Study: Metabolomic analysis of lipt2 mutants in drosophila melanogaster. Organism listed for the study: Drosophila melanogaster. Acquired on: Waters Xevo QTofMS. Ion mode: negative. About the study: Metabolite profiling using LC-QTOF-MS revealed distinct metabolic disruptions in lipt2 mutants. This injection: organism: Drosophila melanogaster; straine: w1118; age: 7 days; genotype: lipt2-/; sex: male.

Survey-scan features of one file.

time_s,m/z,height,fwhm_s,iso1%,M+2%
493,117.019,6.1e0,6,-,-
493,131.039,5.1e0,5,-,-
493,324.910,3.0e0,7,-,-
495,85.031,2.7e1,12,-,-
495,171.029,1.9e1,7,-,-
495,112.037,3.1e0,6,-,-
495,110.024,2.0e0,7,-,-
496,142.021,2.2e1,18,-,-
496,191.089,1.7e1,8,-,-
496,159.067,1.2e1,5,-,-
496,120.932,7.1e0,5,-,-
496,282.125,1.4e1,13,-,-
497,71.019,2.0e0,8,-,-
498,130.946,1.9e1,7,-,-
498,87.044,1.9e1,24,-,-
498,143.979,7.1e0,20,-,-
498,60.015,4.6e0,8,-,-
498,99.046,6.1e0,8,-,-
500,280.129,2.7e1,6,-,-
500,212.977,6.1e0,6,-,-
500,147.065,2.0e1,5,-,-
500,200.100,1.3e1,8,-,-
500,115.005,5.1e0,10,-,-
500,105.021,4.1e0,5,-,-
501,202.989,1.7e1,9,-,-
502,85.030,2.4e1,4,-,-
502,628.062,1.3e1,3,-,-
502,629.053,3.0e0,6,-,-
503,74.945,9.6e0,8,-,-
503,179.065,3.0e0,4,-,-
503,328.901,3.0e0,8,-,-
505,143.983,6.1e0,9,-,-
505,130.945,2.1e1,7,-,-
505,336.976,4.1e0,5,-,-
505,162.920,2.0e0,5,-,-
506,192.096,3.0e0,8,-,-
507,102.955,1.1e1,15,-,-
507,94.922,7.1e0,4,-,-
507,78.918,2.0e0,6,-,-
507,99.045,8.0e0,6,-,-
